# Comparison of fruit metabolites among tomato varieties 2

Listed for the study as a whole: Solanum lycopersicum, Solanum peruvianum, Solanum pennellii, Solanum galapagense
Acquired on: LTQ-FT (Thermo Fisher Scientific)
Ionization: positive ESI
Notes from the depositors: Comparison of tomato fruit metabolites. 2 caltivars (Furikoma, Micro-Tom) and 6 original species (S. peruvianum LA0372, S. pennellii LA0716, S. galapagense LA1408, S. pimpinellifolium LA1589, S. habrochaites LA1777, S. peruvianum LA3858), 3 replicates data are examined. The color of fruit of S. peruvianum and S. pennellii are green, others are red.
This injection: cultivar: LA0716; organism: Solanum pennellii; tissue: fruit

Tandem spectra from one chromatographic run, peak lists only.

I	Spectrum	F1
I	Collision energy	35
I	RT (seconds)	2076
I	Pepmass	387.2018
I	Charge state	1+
#mass;Relative intensity
369.4079;4.5
317.1478;4.0
299.0610;100.0
296.3061;7.1
285.1606;42.2
280.9631;2.7
266.8889;4.0
215.1913;3.1
211.1509;6.8
197.1588;22.9
131.0068;2.1
127.0358;19.7
$$$$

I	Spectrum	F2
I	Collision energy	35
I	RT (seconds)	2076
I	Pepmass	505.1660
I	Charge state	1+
#mass;Relative intensity
501.1340;26.7
487.2625;63.9
462.2539;26.9
446.0451;23.0
441.3217;67.2
417.1182;62.2
402.6869;68.8
371.3267;40.2
367.2127;24.9
333.0646;65.2
277.3369;26.9
241.0077;18.9
211.9590;100.0
211.2398;19.9
$$$$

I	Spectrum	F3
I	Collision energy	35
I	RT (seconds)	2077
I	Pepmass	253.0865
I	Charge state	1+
#mass;Relative intensity
239.1294;9.3
238.2367;4.5
225.1015;15.2
198.0780;2.7
197.0458;4.8
194.9581;4.3
185.1993;2.2
178.9986;1.6
169.0511;2.8
157.1099;1.9
152.0465;8.1
151.1374;100.0
147.0385;1.4
129.1048;4.4
$$$$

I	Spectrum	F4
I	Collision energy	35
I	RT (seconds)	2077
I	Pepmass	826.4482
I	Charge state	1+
#mass;Relative intensity
804.0700;22.2
791.7686;18.7
786.0894;43.6
752.4620;100.0
743.2954;33.0
738.6910;20.3
729.9993;27.1
722.7031;30.4
712.1979;22.7
695.9169;63.5
686.9052;21.7
679.5146;17.5
675.3470;16.4
571.0740;26.0
$$$$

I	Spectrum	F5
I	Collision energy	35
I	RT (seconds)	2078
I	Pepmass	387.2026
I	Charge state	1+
#mass;Relative intensity
368.4259;1.0
317.1186;2.4
299.1389;100.0
285.1697;43.3
280.8924;2.9
266.9616;4.3
229.1651;1.0
215.1097;2.0
211.0006;11.5
197.0628;23.3
145.1588;1.1
131.1433;3.4
127.0449;22.6
$$$$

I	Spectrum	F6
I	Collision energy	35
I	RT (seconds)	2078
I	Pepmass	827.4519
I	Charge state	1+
#mass;Relative intensity
809.9982;26.1
809.3932;53.0
795.6532;78.7
794.6412;100.0
786.3511;60.2
762.0173;27.4
753.3632;76.7
752.6274;56.7
744.6357;72.8
729.6841;58.1
704.4770;29.8
695.9820;32.0
519.2622;27.9
490.4231;22.5
$$$$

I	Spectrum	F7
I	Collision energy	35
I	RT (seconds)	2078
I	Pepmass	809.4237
#mass;Relative intensity
791.4255;64.8
786.7551;42.7
781.5004;18.2
780.2875;100.0
766.9315;55.5
698.5778;21.0
680.4913;19.3
679.8382;77.3
563.2676;31.7
549.2251;42.1
510.2786;30.2
429.1996;18.8
394.9869;39.0
320.9202;18.9
$$$$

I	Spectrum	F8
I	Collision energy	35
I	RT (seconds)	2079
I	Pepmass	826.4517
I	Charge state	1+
#mass;Relative intensity
817.5715;18.3
809.7219;36.5
808.3847;58.9
782.2467;23.0
760.4802;26.0
752.4244;90.5
751.4576;20.6
743.3979;30.6
738.3322;21.1
695.9958;100.0
679.9962;22.7
632.5303;22.2
629.4688;21.8
510.2258;34.7
$$$$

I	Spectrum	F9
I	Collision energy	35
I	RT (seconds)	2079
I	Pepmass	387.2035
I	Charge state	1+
#mass;Relative intensity
368.9221;1.6
317.1364;3.1
299.1259;100.0
296.2281;1.3
285.0551;40.7
281.0151;2.5
266.9177;4.9
215.1171;2.1
211.0053;9.0
196.9811;26.5
127.0501;25.8
$$$$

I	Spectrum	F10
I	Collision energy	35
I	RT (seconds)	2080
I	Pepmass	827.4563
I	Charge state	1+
#mass;Relative intensity
809.2293;31.3
795.5912;28.5
794.7386;29.4
786.4073;31.6
755.5008;23.8
753.5029;74.0
752.7236;100.0
736.4444;23.7
699.5659;24.0
696.8221;21.6
688.2663;23.1
665.7327;49.9
625.2224;48.1
554.3044;27.2
$$$$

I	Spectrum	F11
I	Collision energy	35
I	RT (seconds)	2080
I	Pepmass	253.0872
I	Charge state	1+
#mass;Relative intensity
251.0524;3.2
239.2420;9.6
238.1328;11.0
235.0765;2.4
225.1447;5.5
197.1385;14.8
185.0529;5.6
170.9345;5.4
167.1623;5.9
152.1151;3.7
151.0124;100.0
141.1143;3.1
103.0388;2.5
95.0408;2.7
$$$$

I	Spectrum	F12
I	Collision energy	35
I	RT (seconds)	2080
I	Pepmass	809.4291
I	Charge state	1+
#mass;Relative intensity
792.4481;27.7
791.3936;59.9
781.2868;100.0
780.4481;48.9
763.8955;33.7
735.4834;23.3
693.5554;18.1
651.2589;17.7
582.7110;20.2
549.2285;24.2
518.3964;23.1
503.2139;29.0
501.2920;76.1
499.2864;31.3
$$$$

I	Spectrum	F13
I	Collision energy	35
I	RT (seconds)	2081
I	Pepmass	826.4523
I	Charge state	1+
#mass;Relative intensity
808.4494;82.8
803.6900;40.6
799.7487;37.8
795.9653;29.7
762.4901;21.6
751.9592;19.0
706.8716;29.7
696.2048;100.0
673.8031;45.1
671.1765;20.1
664.3571;27.1
662.6463;21.5
615.3986;17.2
396.0982;43.1
$$$$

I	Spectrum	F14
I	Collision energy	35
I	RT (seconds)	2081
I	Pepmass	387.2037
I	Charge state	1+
#mass;Relative intensity
317.0761;2.2
299.1355;100.0
285.1903;39.4
280.9111;2.3
266.9368;4.1
215.1948;2.1
211.1427;5.7
196.9414;20.6
127.0592;19.4
$$$$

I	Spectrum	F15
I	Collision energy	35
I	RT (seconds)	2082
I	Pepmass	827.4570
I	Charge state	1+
#mass;Relative intensity
818.4129;24.6
809.8565;56.9
809.1569;90.8
804.5618;100.0
794.9266;37.1
787.5269;65.2
754.0290;31.1
752.7809;94.7
744.9375;36.6
736.4048;46.0
735.3497;27.3
688.9087;25.9
688.2484;24.9
666.0314;35.2
$$$$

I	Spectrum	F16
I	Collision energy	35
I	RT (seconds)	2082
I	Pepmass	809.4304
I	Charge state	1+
#mass;Relative intensity
791.3392;58.8
790.3112;56.9
786.7151;93.3
781.4610;96.3
779.8697;54.6
765.1856;64.6
762.0566;98.1
751.6613;48.0
737.0579;66.8
735.3653;100.0
681.4985;74.7
679.3262;50.2
549.4582;63.7
501.0685;63.4
$$$$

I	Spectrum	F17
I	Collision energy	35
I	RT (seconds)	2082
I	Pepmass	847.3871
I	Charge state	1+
#mass;Relative intensity
813.2936;64.5
805.1484;32.9
771.9058;100.0
759.0323;65.6
756.9560;27.6
751.3932;43.5
749.3614;98.4
723.2193;25.9
716.6336;15.6
666.4891;14.0
568.3760;12.9
$$$$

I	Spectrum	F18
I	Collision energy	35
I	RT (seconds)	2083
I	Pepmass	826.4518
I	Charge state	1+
#mass;Relative intensity
809.5209;31.7
808.5418;21.7
795.3725;36.2
785.9260;20.8
760.0040;15.4
744.4172;100.0
698.2249;17.4
696.5060;44.2
695.7635;73.3
688.1634;37.9
685.4246;14.3
681.9407;48.6
643.0804;24.1
634.3544;18.0
$$$$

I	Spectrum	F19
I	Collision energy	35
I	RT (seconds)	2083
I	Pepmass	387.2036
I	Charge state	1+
#mass;Relative intensity
317.1020;2.7
299.1119;100.0
285.1885;39.8
280.8823;2.5
266.9174;3.1
215.0717;1.5
210.9963;8.8
197.0631;21.7
131.1553;2.6
127.0727;19.7
$$$$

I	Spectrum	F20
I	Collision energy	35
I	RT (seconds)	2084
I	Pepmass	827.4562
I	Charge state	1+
#mass;Relative intensity
809.5496;45.9
794.9063;21.3
786.6597;32.2
752.7565;100.0
744.2750;15.7
729.2477;26.9
696.8633;36.8
685.7416;27.1
679.8527;19.9
674.1183;14.5
664.0752;31.3
657.3200;23.1
627.4979;13.7
294.0674;15.9
$$$$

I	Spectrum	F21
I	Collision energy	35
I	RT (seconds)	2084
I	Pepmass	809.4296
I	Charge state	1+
#mass;Relative intensity
792.4905;15.7
791.2712;100.0
790.4647;31.1
781.3359;81.3
780.5828;62.8
699.1935;17.1
681.3818;23.4
680.3790;28.2
679.4218;28.6
552.4354;17.8
549.4514;21.6
467.1793;17.8
396.1949;15.6
300.0437;16.3
$$$$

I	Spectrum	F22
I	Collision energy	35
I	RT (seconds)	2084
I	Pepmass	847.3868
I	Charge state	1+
#mass;Relative intensity
820.1508;57.0
815.3005;61.8
774.1288;22.3
772.6548;100.0
771.7906;37.7
737.9721;93.7
722.4990;14.8
708.3619;57.9
502.4040;35.1
499.2351;26.0
457.2560;36.3
395.3035;23.9
344.9687;14.8
291.3132;32.4
$$$$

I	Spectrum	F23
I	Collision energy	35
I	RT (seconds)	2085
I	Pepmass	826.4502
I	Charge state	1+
#mass;Relative intensity
808.5603;52.4
794.6324;62.5
760.2098;36.1
752.5228;70.3
749.1948;27.7
730.9227;51.3
726.0640;16.0
722.4017;36.2
695.8826;100.0
688.0938;37.6
671.9901;20.8
614.4611;13.7
472.1341;14.1
354.0944;17.7
$$$$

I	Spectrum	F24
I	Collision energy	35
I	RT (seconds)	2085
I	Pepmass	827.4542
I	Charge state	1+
#mass;Relative intensity
818.0588;25.9
809.5394;56.9
808.7418;100.0
794.8864;17.2
753.1785;42.6
752.4487;23.8
745.0387;25.2
743.1105;23.4
739.1420;53.8
696.6817;31.9
687.6630;19.9
680.7269;19.8
571.4711;28.5
334.4123;16.5
$$$$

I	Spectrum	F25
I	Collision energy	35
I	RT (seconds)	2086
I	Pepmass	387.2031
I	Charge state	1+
#mass;Relative intensity
369.1010;3.1
317.1766;5.5
299.1342;100.0
285.0829;44.3
281.0242;1.9
267.0007;3.0
210.9643;7.4
196.9826;25.3
131.1286;2.0
127.0881;21.2
$$$$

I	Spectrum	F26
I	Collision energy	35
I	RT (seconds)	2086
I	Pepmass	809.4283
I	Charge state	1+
#mass;Relative intensity
792.3726;30.0
791.5754;83.5
781.4662;100.0
780.4415;65.3
777.6334;47.5
765.4431;28.0
736.0389;42.8
721.4692;69.6
681.4216;37.2
679.7946;50.7
678.7802;26.6
502.4835;35.0
485.2102;26.7
447.3881;35.6
$$$$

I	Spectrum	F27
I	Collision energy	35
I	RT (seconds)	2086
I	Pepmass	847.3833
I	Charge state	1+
#mass;Relative intensity
829.4059;86.5
772.4999;97.5
765.4639;81.9
758.5153;29.2
738.3974;56.0
685.8062;100.0
683.5459;33.6
675.9302;73.2
658.9055;52.5
657.9030;30.0
605.6053;51.0
545.6627;42.0
525.3878;86.5
507.2734;46.6
$$$$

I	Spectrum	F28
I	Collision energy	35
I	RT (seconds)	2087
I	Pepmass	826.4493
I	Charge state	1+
#mass;Relative intensity
808.4026;33.8
799.9564;32.5
794.9543;22.5
794.0746;23.1
753.0297;57.2
752.3320;100.0
751.3046;24.7
738.5376;43.7
695.9302;44.5
687.8345;31.3
674.0124;23.0
664.4252;28.0
632.4496;22.4
308.0853;53.5
$$$$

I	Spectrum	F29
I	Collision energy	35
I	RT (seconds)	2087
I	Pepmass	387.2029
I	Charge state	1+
#mass;Relative intensity
369.2431;2.7
317.1930;5.5
299.1382;100.0
285.1771;40.9
281.0148;3.1
266.9198;4.1
215.0966;2.6
210.9031;6.8
197.0581;24.1
131.0957;2.6
127.0238;25.0
$$$$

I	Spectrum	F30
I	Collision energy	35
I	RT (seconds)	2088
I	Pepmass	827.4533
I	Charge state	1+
#mass;Relative intensity
810.3365;43.2
809.4091;25.7
808.2710;44.4
795.0842;77.3
760.5109;42.2
753.5131;61.7
752.5781;100.0
745.4996;31.3
744.0051;59.8
707.6870;32.8
697.5455;38.2
696.2971;61.5
625.0214;40.3
264.1655;41.7
$$$$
